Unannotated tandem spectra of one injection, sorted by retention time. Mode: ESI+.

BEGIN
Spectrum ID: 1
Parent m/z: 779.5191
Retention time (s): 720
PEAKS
m/z=156.123, rel=6
m/z=170.011, rel=6
m/z=302.945, rel=7
m/z=361.015, rel=6
m/z=388.171, rel=6
m/z=482.418, rel=7
m/z=545.904, rel=7
m/z=558.884, rel=6
m/z=644.976, rel=6
m/z=779.514, rel=100
END

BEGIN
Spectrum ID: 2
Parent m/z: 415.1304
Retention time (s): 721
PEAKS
m/z=119.085, rel=100
m/z=135.079, rel=23
m/z=149.024, rel=24
m/z=173.986, rel=32
m/z=196.973, rel=22
m/z=204.959, rel=24
m/z=237.013, rel=20
m/z=348.132, rel=54
m/z=363.164, rel=23
m/z=392.102, rel=23
END

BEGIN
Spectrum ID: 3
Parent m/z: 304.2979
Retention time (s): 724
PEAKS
m/z=102.091, rel=22
m/z=129.878, rel=23
m/z=133.925, rel=18
m/z=155.083, rel=14
m/z=163.024, rel=14
m/z=165.016, rel=16
m/z=173.865, rel=16
m/z=181.032, rel=14
m/z=197.015, rel=14
m/z=304.301, rel=100
END

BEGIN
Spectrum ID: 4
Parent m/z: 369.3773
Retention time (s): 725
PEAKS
m/z=95.083, rel=7
m/z=160.052, rel=5
m/z=169.882, rel=4
m/z=187.043, rel=4
m/z=241.102, rel=3
m/z=250.127, rel=3
m/z=324.323, rel=100
m/z=325.325, rel=17
m/z=350.385, rel=3
m/z=369.374, rel=3
END

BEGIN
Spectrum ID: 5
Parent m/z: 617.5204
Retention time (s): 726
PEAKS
m/z=115.959, rel=4
m/z=133.089, rel=5
m/z=318.241, rel=64
m/z=318.329, rel=5
m/z=319.247, rel=13
m/z=320.254, rel=100
m/z=320.301, rel=12
m/z=320.341, rel=4
m/z=321.255, rel=23
m/z=343.155, rel=6
END

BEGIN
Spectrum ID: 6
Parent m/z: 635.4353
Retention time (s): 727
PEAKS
m/z=181.018, rel=6
m/z=208.069, rel=6
m/z=233.012, rel=5
m/z=267.157, rel=7
m/z=292.227, rel=5
m/z=344.276, rel=7
m/z=446.801, rel=5
m/z=459.413, rel=6
m/z=459.680, rel=5
m/z=635.431, rel=100
END

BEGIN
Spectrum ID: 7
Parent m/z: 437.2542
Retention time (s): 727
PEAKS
m/z=95.085, rel=21
m/z=109.098, rel=9
m/z=113.096, rel=20
m/z=149.022, rel=100
m/z=152.035, rel=8
m/z=180.029, rel=24
m/z=199.033, rel=8
m/z=201.011, rel=10
m/z=335.168, rel=11
m/z=375.297, rel=8
END

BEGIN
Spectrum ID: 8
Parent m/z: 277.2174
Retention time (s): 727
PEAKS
m/z=95.084, rel=20
m/z=97.967, rel=10
m/z=107.088, rel=7
m/z=109.100, rel=15
m/z=113.961, rel=7
m/z=128.961, rel=8
m/z=138.993, rel=8
m/z=149.023, rel=100
m/z=150.026, rel=9
m/z=168.994, rel=8
END

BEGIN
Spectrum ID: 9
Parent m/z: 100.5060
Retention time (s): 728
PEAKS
m/z=97.969, rel=35
m/z=98.961, rel=100
m/z=98.983, rel=62
END

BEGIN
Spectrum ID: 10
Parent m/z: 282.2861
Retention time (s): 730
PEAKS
m/z=95.085, rel=100
m/z=97.068, rel=29
m/z=97.101, rel=45
m/z=107.085, rel=27
m/z=109.065, rel=26
m/z=109.102, rel=59
m/z=111.080, rel=26
m/z=119.087, rel=27
m/z=149.022, rel=43
m/z=150.026, rel=54
END

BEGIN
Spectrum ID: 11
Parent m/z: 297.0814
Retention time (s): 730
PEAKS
m/z=95.086, rel=100
m/z=109.102, rel=86
m/z=119.084, rel=30
m/z=121.100, rel=55
m/z=133.103, rel=34
m/z=135.116, rel=37
m/z=225.047, rel=30
m/z=265.012, rel=46
m/z=267.001, rel=32
m/z=283.023, rel=62
END

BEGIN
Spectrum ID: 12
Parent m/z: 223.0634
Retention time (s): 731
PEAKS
m/z=95.975, rel=15
m/z=96.936, rel=14
m/z=97.969, rel=100
m/z=98.973, rel=15
m/z=113.962, rel=28
m/z=116.974, rel=22
m/z=127.975, rel=17
m/z=191.006, rel=43
m/z=207.032, rel=25
m/z=209.013, rel=37
END

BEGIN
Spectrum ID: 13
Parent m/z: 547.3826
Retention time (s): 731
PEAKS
m/z=267.144, rel=16
m/z=269.151, rel=7
m/z=360.916, rel=5
m/z=368.674, rel=5
m/z=393.023, rel=5
m/z=438.056, rel=5
m/z=441.016, rel=6
m/z=453.774, rel=5
m/z=513.329, rel=5
m/z=547.384, rel=100
END

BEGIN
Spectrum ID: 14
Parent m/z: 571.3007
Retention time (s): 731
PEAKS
m/z=312.828, rel=5
m/z=322.070, rel=6
m/z=323.994, rel=6
m/z=357.079, rel=5
m/z=381.997, rel=5
m/z=390.238, rel=5
m/z=461.074, rel=6
m/z=531.940, rel=6
m/z=533.951, rel=6
m/z=571.297, rel=100
END

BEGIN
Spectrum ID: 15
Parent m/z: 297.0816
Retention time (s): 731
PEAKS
m/z=95.086, rel=100
m/z=107.083, rel=35
m/z=109.102, rel=23
m/z=119.090, rel=23
m/z=121.101, rel=37
m/z=207.031, rel=24
m/z=225.040, rel=37
m/z=265.019, rel=31
m/z=266.996, rel=44
m/z=283.030, rel=54
END

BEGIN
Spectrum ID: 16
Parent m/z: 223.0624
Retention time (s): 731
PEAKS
m/z=96.971, rel=16
m/z=97.969, rel=93
m/z=113.962, rel=22
m/z=116.974, rel=31
m/z=126.969, rel=18
m/z=151.024, rel=16
m/z=191.001, rel=100
m/z=192.006, rel=23
m/z=207.031, rel=36
m/z=209.013, rel=55
END

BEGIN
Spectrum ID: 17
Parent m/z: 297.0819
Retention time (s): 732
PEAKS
m/z=95.085, rel=33
m/z=99.080, rel=100
m/z=121.100, rel=25
m/z=127.111, rel=29
m/z=147.116, rel=80
m/z=153.128, rel=22
m/z=165.128, rel=32
m/z=261.221, rel=34
m/z=279.231, rel=74
m/z=281.052, rel=42
END

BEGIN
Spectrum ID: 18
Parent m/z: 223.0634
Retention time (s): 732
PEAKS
m/z=96.940, rel=19
m/z=97.968, rel=100
m/z=113.966, rel=16
m/z=114.944, rel=15
m/z=116.973, rel=14
m/z=126.969, rel=16
m/z=141.960, rel=18
m/z=191.000, rel=36
m/z=207.034, rel=22
m/z=209.017, rel=25
END

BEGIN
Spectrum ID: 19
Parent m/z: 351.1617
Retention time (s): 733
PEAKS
m/z=113.964, rel=99
m/z=165.034, rel=41
m/z=168.994, rel=48
m/z=189.030, rel=49
m/z=201.063, rel=43
m/z=237.048, rel=79
m/z=255.067, rel=59
m/z=271.144, rel=47
m/z=349.152, rel=100
m/z=351.167, rel=70
END

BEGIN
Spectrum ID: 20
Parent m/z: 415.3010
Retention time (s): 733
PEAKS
m/z=117.058, rel=3
m/z=119.086, rel=10
m/z=127.112, rel=3
m/z=159.003, rel=3
m/z=297.285, rel=4
m/z=311.310, rel=2
m/z=335.183, rel=4
m/z=353.187, rel=3
m/z=372.180, rel=3
m/z=415.300, rel=100
END

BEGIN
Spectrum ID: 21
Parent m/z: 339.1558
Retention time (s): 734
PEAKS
m/z=97.969, rel=61
m/z=116.974, rel=100
m/z=126.969, rel=65
m/z=140.998, rel=58
m/z=179.052, rel=79
m/z=184.986, rel=54
m/z=253.090, rel=52
m/z=255.103, rel=81
m/z=271.097, rel=92
m/z=273.113, rel=50
END

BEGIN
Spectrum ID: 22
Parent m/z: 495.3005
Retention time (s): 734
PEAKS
m/z=127.991, rel=55
m/z=159.982, rel=33
m/z=170.003, rel=63
m/z=184.019, rel=40
m/z=188.014, rel=69
m/z=254.099, rel=34
m/z=255.103, rel=68
m/z=273.117, rel=67
m/z=291.127, rel=50
m/z=493.314, rel=100
END

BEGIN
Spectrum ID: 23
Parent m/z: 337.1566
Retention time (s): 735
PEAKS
m/z=116.973, rel=77
m/z=126.967, rel=78
m/z=140.998, rel=62
m/z=155.013, rel=54
m/z=179.052, rel=74
m/z=251.076, rel=70
m/z=253.086, rel=73
m/z=255.103, rel=67
m/z=271.099, rel=100
m/z=273.116, rel=70
END

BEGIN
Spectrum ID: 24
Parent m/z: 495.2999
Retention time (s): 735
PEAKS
m/z=129.969, rel=31
m/z=170.001, rel=81
m/z=184.018, rel=63
m/z=188.012, rel=59
m/z=198.036, rel=40
m/z=212.044, rel=32
m/z=254.101, rel=37
m/z=255.103, rel=58
m/z=273.114, rel=29
m/z=493.312, rel=100
END

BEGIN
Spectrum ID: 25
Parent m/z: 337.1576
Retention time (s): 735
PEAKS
m/z=116.973, rel=93
m/z=155.014, rel=54
m/z=165.036, rel=55
m/z=179.050, rel=67
m/z=207.080, rel=57
m/z=251.074, rel=48
m/z=253.091, rel=66
m/z=255.103, rel=88
m/z=271.098, rel=100
m/z=273.116, rel=58
END

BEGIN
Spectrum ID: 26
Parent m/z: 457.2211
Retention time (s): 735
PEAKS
m/z=181.080, rel=35
m/z=197.078, rel=87
m/z=228.237, rel=55
m/z=229.236, rel=31
m/z=318.953, rel=23
m/z=320.252, rel=24
m/z=331.107, rel=24
m/z=345.097, rel=100
m/z=346.099, rel=27
m/z=457.221, rel=87
END

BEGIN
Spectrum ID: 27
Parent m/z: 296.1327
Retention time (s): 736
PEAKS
m/z=95.085, rel=32
m/z=99.081, rel=58
m/z=121.100, rel=33
m/z=127.110, rel=38
m/z=147.115, rel=62
m/z=153.127, rel=46
m/z=257.256, rel=26
m/z=261.223, rel=39
m/z=273.117, rel=30
m/z=279.230, rel=100
END

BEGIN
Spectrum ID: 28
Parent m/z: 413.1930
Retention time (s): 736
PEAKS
m/z=119.087, rel=100
m/z=153.052, rel=65
m/z=176.004, rel=28
m/z=217.987, rel=26
m/z=278.135, rel=33
m/z=301.066, rel=88
m/z=333.227, rel=26
m/z=337.033, rel=25
m/z=352.162, rel=25
m/z=353.008, rel=25
END

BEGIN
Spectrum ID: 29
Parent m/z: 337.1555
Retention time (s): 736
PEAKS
m/z=116.973, rel=70
m/z=126.976, rel=40
m/z=140.999, rel=48
m/z=151.018, rel=38
m/z=165.034, rel=42
m/z=189.007, rel=49
m/z=253.089, rel=100
m/z=255.104, rel=44
m/z=271.095, rel=69
m/z=273.115, rel=82
END

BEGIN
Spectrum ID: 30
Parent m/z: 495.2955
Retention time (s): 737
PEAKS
m/z=141.970, rel=28
m/z=170.005, rel=17
m/z=184.016, rel=30
m/z=188.011, rel=35
m/z=202.027, rel=16
m/z=254.095, rel=21
m/z=255.098, rel=33
m/z=273.116, rel=24
m/z=291.121, rel=20
m/z=493.312, rel=100
END

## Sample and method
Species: Penicillium solitum
MS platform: compact
Preparation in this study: Cultures grown on Cheese Curd Agar, extracted with acetonitrile, analysed by LC-MS/MS on a Bruker compact instrument.
Extract: acetonitrile
Genotype: wild type
Method: LC-MS/MS, Bruker compact
Medium: Cheese Curd Agar
Study: 20200304 WT laeA P.solitum extracts
Accession: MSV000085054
